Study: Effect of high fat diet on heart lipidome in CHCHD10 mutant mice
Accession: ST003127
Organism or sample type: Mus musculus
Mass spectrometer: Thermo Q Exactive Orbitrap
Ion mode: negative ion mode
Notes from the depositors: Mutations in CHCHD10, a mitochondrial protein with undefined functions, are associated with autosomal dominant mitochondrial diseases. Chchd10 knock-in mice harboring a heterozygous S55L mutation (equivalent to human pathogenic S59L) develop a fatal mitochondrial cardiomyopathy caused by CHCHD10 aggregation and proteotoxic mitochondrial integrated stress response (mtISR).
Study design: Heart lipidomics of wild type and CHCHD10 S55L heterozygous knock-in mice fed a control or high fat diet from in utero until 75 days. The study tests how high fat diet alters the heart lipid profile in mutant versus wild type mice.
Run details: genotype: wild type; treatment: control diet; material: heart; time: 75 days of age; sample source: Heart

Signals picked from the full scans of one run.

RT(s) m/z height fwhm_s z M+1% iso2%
1191 886.5578 8.8e4 13 - - -
1191 1455.0986 8.2e4 6 - - -
1191 815.6282 6.3e4 13 - - -
1192 898.6361 3.4e5 15 1 27 -
1192 872.6533 1.3e5 10 - - -
1192 916.6453 1.1e5 5 - - -
1192 856.5484 1.1e5 10 - - -
1192 853.5326 9.0e4 10 - - -
1192 885.5489 7.3e4 14 - - -
1192 889.6079 6.8e4 12 - - -
1192 1496.1016 5.9e4 6 - - -
1192 771.6259 5.7e4 5 - - -
1193 535.5201 3.1e5 9 1 45 -
1193 842.6293 2.3e5 10 1 42 -
1193 1263.0732 1.4e5 7 1 102 -
1193 875.7283 9.7e4 8 1 62 -
1193 581.1530 8.7e4 8 - - -
1193 1332.1004 7.1e4 7 - - -
1193 856.5045 6.5e4 8 - - -
1193 915.6250 6.4e4 10 - - -
1193 948.5964 5.9e4 12 - - -
1194 836.5438 3.5e5 13 - - -
1194 811.5250 2.3e5 12 - - -
1194 861.7143 1.4e5 9 1 75 -
1194 722.6064 1.3e5 9 - - -
1194 843.5370 1.1e5 36 - - -
1194 943.6003 7.7e4 9 - - -
1195 1279.8264 5.5e5 9 1 74 34
1195 819.6158 2.2e5 14 - - -
1195 625.5532 2.0e5 8 1 41 -
1195 896.6398 2.0e5 9 - - -
1195 868.6419 1.9e5 8 - - -
1195 586.4964 1.8e5 12 1 56 -
1195 1259.7462 1.3e5 16 1 59 -
1195 965.6199 1.2e5 9 1 38 -
1195 770.6234 1.1e5 12 - - -
1195 675.5365 9.6e4 9 1 41 -
1195 681.5229 9.3e4 8 - - -
1195 713.5265 8.5e4 7 - - -
1195 581.8880 7.9e4 7 - - -
